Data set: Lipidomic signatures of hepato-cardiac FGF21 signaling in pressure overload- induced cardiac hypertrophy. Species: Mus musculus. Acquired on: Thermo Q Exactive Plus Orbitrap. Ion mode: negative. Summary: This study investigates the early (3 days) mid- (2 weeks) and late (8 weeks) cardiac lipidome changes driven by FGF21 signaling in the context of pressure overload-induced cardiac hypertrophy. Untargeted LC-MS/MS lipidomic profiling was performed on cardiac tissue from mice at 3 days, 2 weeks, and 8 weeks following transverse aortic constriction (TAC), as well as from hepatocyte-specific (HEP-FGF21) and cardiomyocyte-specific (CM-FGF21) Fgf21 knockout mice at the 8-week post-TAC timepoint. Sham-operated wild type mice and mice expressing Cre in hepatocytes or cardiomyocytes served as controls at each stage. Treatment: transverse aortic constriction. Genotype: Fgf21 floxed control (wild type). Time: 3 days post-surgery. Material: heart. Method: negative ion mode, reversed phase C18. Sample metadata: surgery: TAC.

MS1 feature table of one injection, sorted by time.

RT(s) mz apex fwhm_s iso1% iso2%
179 543.0467 7.3e4 14 - -
179 503.1919 7.3e4 5 - -
179 297.1627 7.1e4 10 - -
179 615.0458 7.1e4 14 - -
179 356.9082 7.0e4 7 - -
179 657.0563 6.6e4 15 - -
180 451.3258 2.3e5 6 34 -
180 722.6000 2.1e5 5 - -
180 343.8535 2.1e5 7 - -
180 332.8274 1.8e5 7 - -
180 490.7864 1.6e5 8 - -
180 491.7839 1.3e5 8 - -
180 531.1868 1.2e5 7 - -
180 489.7887 1.2e5 9 - -
180 265.1481 9.6e4 5 - -
180 298.8657 8.1e4 6 - -
180 492.7821 7.5e4 8 - -
180 561.0372 7.4e4 11 - -
180 257.0053 7.3e4 18 - -
180 511.0398 6.5e4 17 - -
181 514.2243 3.1e5 8 26 -
181 379.1803 1.2e5 4 - -
181 190.8583 9.2e4 112 - -
181 529.1855 8.9e4 7 - -
181 194.9050 7.7e4 6 - -
181 383.1902 6.8e4 5 - -
181 325.1807 6.3e4 4 - -
182 161.9124 2.0e5 8 - -
182 403.3070 2.0e5 6 26 -
182 199.8638 1.4e5 9 - -
182 323.8852 9.4e4 7 - -
182 383.0155 9.3e4 16 - -
182 451.0393 6.5e4 16 - -
182 907.0101 6.4e4 6 - -
182 260.8990 2.1e5 8 - -
182 202.8583 9.5e4 9 - -
182 437.0235 8.8e4 16 - -
182 565.7143 7.7e4 13 - -
182 541.0310 6.5e4 14 - -
183 355.0204 1.3e5 15 - -
183 293.1763 9.7e4 10 - -
183 337.0299 9.3e4 14 - -
183 241.0103 1.3e5 17 - -
183 323.0140 1.0e5 16 - -
183 273.0170 1.0e5 16 - -
183 369.0362 8.2e4 13 - -
183 289.0117 7.7e4 13 - -
183 497.0246 7.6e4 16 - -
183 423.0081 7.5e4 17 - -
183 455.0144 6.7e4 17 - -
184 226.9945 1.3e5 17 - -
184 373.0110 1.0e5 17 - -
184 186.9978 8.6e4 14 - -
184 245.0043 8.5e4 5 - -
184 519.0269 6.5e4 15 - -
184 154.9914 6.5e4 16 - -
185 415.0214 9.0e4 17 - -
191 736.5202 7.5e4 6 52 -
192 492.3466 1.9e5 6 31 -
198 866.5569 8.8e4 6 51 -
198 494.3624 6.2e4 6 - -
198 839.4880 1.2e5 5 55 19
201 511.2772 9.9e4 5 - -
203 815.4883 6.6e4 6 - -
205 256.9553 6.4e4 102 - -
211 234.8196 8.0e4 85 - -
211 866.5560 7.9e4 12 63 -
213 882.5519 1.2e5 11 58 -
215 650.4414 1.1e5 7 36 -
217 212.9973 6.6e4 10 - -
225 230.9882 6.8e4 4 - -
226 806.5359 6.4e4 4 58 -
229 415.2119 1.2e5 5 - -
229 212.9973 8.4e4 5 - -
229 245.0041 7.1e4 5 - -
230 386.2092 3.1e5 5 13 -
230 341.0045 1.1e5 12 - -
230 479.3570 9.6e4 9 - -
230 230.9881 6.5e4 6 - -
230 469.0295 6.4e4 12 - -
230 412.1929 2.5e5 6 - -
230 291.0076 1.1e5 11 - -
230 428.1878 7.7e4 5 - -
230 324.8948 6.6e4 121 - -
231 526.1701 1.2e5 6 37 -
231 465.0183 8.4e4 11 - -
231 337.0300 7.1e4 12 - -
231 419.0328 7.0e4 12 - -
231 511.2773 1.2e5 5 - -
231 242.9057 7.9e4 159 - -
231 305.0233 7.6e4 9 - -
231 401.0060 6.4e4 19 - -
232 186.9979 7.8e4 12 - -
233 340.9410 7.8e4 75 - -
233 447.0278 7.6e4 10 - -
236 806.5359 6.9e4 6 57 -
236 870.5307 1.1e5 8 64 -
241 300.7846 8.6e4 76 - -
244 854.5356 1.0e5 6 69 -
245 638.4413 7.3e4 8 52 -
